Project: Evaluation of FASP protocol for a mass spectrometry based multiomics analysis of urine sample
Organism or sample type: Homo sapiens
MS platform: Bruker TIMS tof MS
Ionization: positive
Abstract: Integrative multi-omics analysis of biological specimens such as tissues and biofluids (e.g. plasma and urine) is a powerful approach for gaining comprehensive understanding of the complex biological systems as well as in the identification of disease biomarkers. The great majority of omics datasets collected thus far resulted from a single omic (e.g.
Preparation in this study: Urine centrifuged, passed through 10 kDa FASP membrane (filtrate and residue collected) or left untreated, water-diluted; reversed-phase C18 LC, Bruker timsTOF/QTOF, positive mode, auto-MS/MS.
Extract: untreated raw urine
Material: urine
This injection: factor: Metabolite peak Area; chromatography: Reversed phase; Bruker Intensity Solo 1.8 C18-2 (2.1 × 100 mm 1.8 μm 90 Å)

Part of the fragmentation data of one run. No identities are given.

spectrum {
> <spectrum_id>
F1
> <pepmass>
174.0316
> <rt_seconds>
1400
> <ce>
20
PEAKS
56.964	100%
61.923	30%
80.115	30%
124.015	30%
164.991	30%
167.870	30%
}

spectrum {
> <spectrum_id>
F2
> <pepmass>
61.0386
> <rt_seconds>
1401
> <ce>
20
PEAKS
55.936	100%
}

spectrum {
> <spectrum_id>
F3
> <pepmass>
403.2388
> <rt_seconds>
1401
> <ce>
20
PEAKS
66.079	15%
105.888	15%
106.124	15%
156.047	15%
218.960	66%
272.331	15%
283.180	15%
283.926	15%
287.012	15%
287.353	15%
319.107	15%
320.703	15%
342.877	66%
403.242	100%
}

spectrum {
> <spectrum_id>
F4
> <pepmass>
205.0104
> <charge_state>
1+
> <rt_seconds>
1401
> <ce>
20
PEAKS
92.896	19%
109.029	19%
119.996	100%
122.012	19%
140.843	19%
}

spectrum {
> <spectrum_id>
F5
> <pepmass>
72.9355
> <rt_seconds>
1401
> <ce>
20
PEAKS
40.816	6%
45.034	31%
55.934	100%
57.001	6%
65.161	6%
}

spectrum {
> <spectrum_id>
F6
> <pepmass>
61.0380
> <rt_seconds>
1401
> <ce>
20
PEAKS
49.209	100%
53.116	100%
}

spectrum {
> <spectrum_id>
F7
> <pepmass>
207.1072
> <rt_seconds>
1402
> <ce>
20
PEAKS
42.964	69%
73.945	81%
89.046	17%
96.913	17%
112.855	17%
125.069	100%
173.091	17%
188.822	17%
}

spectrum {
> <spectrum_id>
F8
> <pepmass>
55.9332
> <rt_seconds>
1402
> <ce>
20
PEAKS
44.117	20%
44.427	20%
53.607	20%
55.935	100%
}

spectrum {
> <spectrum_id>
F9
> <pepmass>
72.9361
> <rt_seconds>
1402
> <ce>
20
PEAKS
44.504	19%
44.990	19%
55.932	100%
62.839	19%
}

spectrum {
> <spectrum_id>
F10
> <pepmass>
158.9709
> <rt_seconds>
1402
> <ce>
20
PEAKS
47.564	17%
50.095	17%
51.890	17%
53.132	17%
55.933	72%
56.942	100%
76.520	17%
79.712	17%
86.414	17%
94.608	17%
113.650	17%
146.567	17%
153.408	17%
}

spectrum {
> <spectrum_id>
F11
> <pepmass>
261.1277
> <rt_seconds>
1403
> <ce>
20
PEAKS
51.939	88%
71.009	16%
87.889	16%
100.108	16%
114.955	73%
133.974	16%
155.959	75%
165.030	89%
173.990	16%
177.101	100%
177.953	82%
182.972	61%
193.218	16%
261.124	66%
}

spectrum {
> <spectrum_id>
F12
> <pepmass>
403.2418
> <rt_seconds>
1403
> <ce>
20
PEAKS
60.982	9%
61.039	41%
103.090	9%
136.127	9%
146.830	9%
170.163	9%
198.812	9%
205.831	9%
251.916	9%
257.919	9%
281.706	9%
312.290	27%
343.838	35%
403.238	100%
}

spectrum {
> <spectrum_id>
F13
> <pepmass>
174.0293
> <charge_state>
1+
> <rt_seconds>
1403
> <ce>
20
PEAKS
41.236	23%
45.361	23%
56.213	23%
57.315	23%
57.900	23%
76.149	23%
80.384	23%
105.194	23%
106.994	100%
108.508	23%
157.661	23%
165.525	23%
167.022	23%
}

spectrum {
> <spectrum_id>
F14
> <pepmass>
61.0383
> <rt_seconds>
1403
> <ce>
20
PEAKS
45.599	100%
}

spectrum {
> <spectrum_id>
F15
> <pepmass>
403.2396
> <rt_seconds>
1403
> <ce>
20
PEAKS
55.016	14%
83.035	14%
132.857	14%
242.854	14%
257.046	14%
306.746	14%
313.054	14%
326.261	14%
351.015	14%
392.678	14%
403.239	100%
}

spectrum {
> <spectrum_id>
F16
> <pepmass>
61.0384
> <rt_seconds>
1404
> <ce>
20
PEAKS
41.817	100%
45.394	100%
47.947	100%
51.500	100%
}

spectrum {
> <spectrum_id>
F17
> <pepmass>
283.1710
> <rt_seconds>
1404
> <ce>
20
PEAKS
41.038	30%
41.516	4%
42.038	4%
45.033	100%
45.302	9%
57.071	23%
58.072	26%
58.223	4%
69.067	23%
69.969	4%
71.813	4%
96.709	4%
170.149	17%
181.000	22%
}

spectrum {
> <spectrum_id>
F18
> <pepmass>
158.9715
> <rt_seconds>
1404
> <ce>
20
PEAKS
55.933	90%
56.941	100%
61.038	90%
70.954	93%
109.144	13%
151.936	13%
}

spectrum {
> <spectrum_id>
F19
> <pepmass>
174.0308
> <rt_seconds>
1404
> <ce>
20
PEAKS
55.943	20%
59.929	100%
81.028	20%
115.026	20%
149.189	20%
152.863	20%
}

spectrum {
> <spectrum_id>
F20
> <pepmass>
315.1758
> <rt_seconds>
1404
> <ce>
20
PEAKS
61.027	100%
78.950	28%
117.107	28%
130.910	34%
155.157	28%
178.010	28%
182.910	28%
202.870	97%
205.775	28%
242.825	28%
253.160	28%
262.182	28%
275.849	28%
288.756	28%
}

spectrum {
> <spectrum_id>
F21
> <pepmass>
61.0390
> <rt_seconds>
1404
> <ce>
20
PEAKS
46.187	100%
}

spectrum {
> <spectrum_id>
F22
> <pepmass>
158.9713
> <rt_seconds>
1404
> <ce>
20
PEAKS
42.997	9%
55.933	45%
56.939	100%
56.964	37%
59.048	36%
70.957	17%
125.122	9%
}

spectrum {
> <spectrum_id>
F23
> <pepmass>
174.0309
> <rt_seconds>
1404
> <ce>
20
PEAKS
55.933	68%
72.986	100%
102.125	29%
115.051	29%
118.089	29%
131.904	29%
}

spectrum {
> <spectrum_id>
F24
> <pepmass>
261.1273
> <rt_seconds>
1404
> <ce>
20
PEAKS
53.938	36%
55.934	100%
141.958	19%
190.988	8%
227.000	8%
254.317	8%
261.127	46%
}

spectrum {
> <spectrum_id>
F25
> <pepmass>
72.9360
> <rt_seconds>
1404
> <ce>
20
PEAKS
40.774	8%
41.430	8%
46.373	8%
48.156	8%
50.729	8%
55.933	100%
60.252	8%
67.188	8%
70.049	8%
}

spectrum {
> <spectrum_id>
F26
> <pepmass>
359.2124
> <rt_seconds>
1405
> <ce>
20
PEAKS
44.013	87%
72.087	100%
76.916	16%
154.172	16%
165.994	16%
258.800	16%
276.272	16%
287.731	16%
300.927	56%
301.069	78%
359.214	60%
}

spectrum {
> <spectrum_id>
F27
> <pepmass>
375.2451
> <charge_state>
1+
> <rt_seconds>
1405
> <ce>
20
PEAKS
44.998	3%
59.048	13%
75.913	3%
101.006	3%
154.844	3%
185.810	3%
197.767	3%
209.935	11%
213.905	15%
231.201	3%
249.105	12%
291.986	3%
316.753	3%
375.245	100%
}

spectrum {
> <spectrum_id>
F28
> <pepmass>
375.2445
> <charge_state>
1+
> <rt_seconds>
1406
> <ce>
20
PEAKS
47.982	2%
50.057	2%
63.064	2%
79.012	2%
116.072	2%
151.054	2%
181.910	2%
189.827	2%
201.110	2%
244.867	2%
270.878	7%
284.262	10%
307.688	2%
375.245	100%
}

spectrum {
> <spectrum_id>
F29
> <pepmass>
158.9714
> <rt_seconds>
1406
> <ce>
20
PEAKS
56.942	100%
56.946	66%
57.011	28%
103.038	28%
122.151	28%
}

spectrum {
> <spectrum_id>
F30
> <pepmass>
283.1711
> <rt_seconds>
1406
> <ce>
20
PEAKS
43.053	28%
44.024	27%
45.033	100%
45.042	35%
55.053	39%
60.597	6%
60.911	6%
71.056	26%
83.091	31%
95.084	26%
172.899	7%
175.989	32%
219.118	22%
242.582	7%
}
